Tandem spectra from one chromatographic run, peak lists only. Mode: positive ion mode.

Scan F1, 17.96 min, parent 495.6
477.4 / 152, 435.5 / 999, 417.3 / 292, 381.5 / 109, 379.4 / 36, 363.5 / 53

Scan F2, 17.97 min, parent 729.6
711.7 / 321, 685.6 / 999, 669.6 / 429, 667.6 / 76, 651.5 / 158, 643.6 / 39, 625.6 / 120, 607.6 / 39, 511.6 / 141, 493.5 / 130, 475.6 / 47, 451.5 / 142, 433.4 / 145, 415.5 / 63, 397.5 / 60

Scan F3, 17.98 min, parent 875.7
831.6 / 999, 815.6 / 83, 789.7 / 70, 787.7 / 564, 771.6 / 177, 745.6 / 62, 727.7 / 250, 571.7 / 133, 553.6 / 354, 511.6 / 32, 493.6 / 95

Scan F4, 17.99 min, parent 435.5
417.5 / 999, 407.5 / 157, 399.4 / 126, 393.4 / 71, 389.5 / 103, 379.4 / 173, 365.4 / 179, 363.4 / 102, 361.4 / 107, 351.4 / 73, 349.4 / 75, 347.3 / 113, 345.4 / 51, 339.2 / 44, 337.4 / 104, 335.4 / 59, 333.4 / 95, 321.3 / 63, 319.4 / 96, 311.4 / 60, 309.4 / 47, 295.3 / 42, 293.4 / 53, 291.4 / 45, 279.4 / 52, 267.2 / 65, 253.3 / 62, 241.3 / 50, 239.1 / 84, 237.3 / 56, 227.2 / 47, 223.2 / 47, 201.2 / 56, 197.2 / 43, 187.3 / 43, 173.2 / 42

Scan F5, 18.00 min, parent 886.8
876.6 / 155, 875.6 / 748, 874.6 / 58, 873.7 / 101, 868.7 / 45, 864.6 / 846, 854.5 / 64, 853.4 / 830, 851.5 / 96, 842.5 / 774, 833.8 / 42, 832.8 / 187, 831.7 / 999, 830.8 / 113, 829.6 / 71, 820.7 / 258, 820.1 / 47, 809.4 / 217, 798.8 / 68, 788.6 / 94, 787.6 / 493, 786.9 / 95, 785.7 / 51, 767.3 / 39, 751.4 / 39, 749.6 / 47, 745.6 / 59, 728.7 / 40, 727.7 / 374, 702.6 / 41, 685.6 / 175, 684.6 / 45, 683.6 / 71, 669.5 / 118, 635.6 / 62, 627.6 / 60

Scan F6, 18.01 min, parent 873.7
855.6 / 104, 829.6 / 999, 813.6 / 57, 811.7 / 55, 787.6 / 44, 785.7 / 444, 769.6 / 117, 743.7 / 61, 725.6 / 230, 665.7 / 30, 569.5 / 384, 551.7 / 37, 509.5 / 57

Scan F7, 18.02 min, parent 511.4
493.4 / 439, 475.4 / 42, 452.5 / 75, 451.4 / 999, 433.5 / 786, 415.3 / 206, 397.5 / 189, 395.5 / 44, 391.4 / 35, 387.4 / 39, 379.4 / 127, 377.5 / 55, 363.4 / 31, 361.3 / 52, 353.3 / 34, 351.3 / 46, 335.4 / 54, 325.5 / 38, 307.4 / 43, 295.2 / 31, 267.3 / 31, 265.4 / 47, 257.2 / 36, 253.3 / 37, 201.1 / 37

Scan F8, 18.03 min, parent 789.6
771.6 / 351, 745.6 / 999, 729.6 / 190, 727.6 / 265, 711.7 / 47, 703.6 / 32, 685.7 / 104, 667.7 / 35, 571.5 / 78, 553.6 / 59

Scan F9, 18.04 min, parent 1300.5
918.6 / 48, 875.6 / 184, 874.6 / 337, 873.7 / 999, 829.6 / 98, 569.6 / 105

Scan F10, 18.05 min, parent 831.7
813.6 / 323, 789.7 / 135, 788.6 / 108, 787.6 / 999, 786.4 / 52, 785.6 / 59, 771.6 / 64, 769.6 / 126, 745.7 / 71, 743.7 / 538, 727.7 / 124, 725.6 / 138, 683.6 / 199, 665.6 / 32, 527.4 / 65, 509.4 / 123

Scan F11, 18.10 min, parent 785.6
767.7 / 177, 741.5 / 999, 725.6 / 651, 723.7 / 95, 707.6 / 70, 699.6 / 86, 681.5 / 564, 663.6 / 76, 621.6 / 118, 567.5 / 788, 549.6 / 71, 507.5 / 446

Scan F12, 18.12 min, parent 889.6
875.7 / 31, 871.6 / 671, 853.5 / 59, 845.7 / 890, 845.1 / 48, 843.3 / 35, 829.6 / 427, 827.7 / 244, 811.6 / 102, 803.6 / 86, 801.7 / 551, 785.6 / 312, 783.6 / 90, 767.8 / 45, 759.7 / 88, 741.7 / 157, 725.6 / 33, 723.8 / 52, 699.6 / 58, 585.5 / 999, 567.6 / 333, 525.6 / 104

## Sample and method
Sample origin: Actaea racemosa
Acquired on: LTQ XL
Sample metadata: material: seed extract
Title: Analysis of botanicals and botanical supplements by LC-MS/MS-based molecular networking: approaches for annotating plant metabolites and authentication
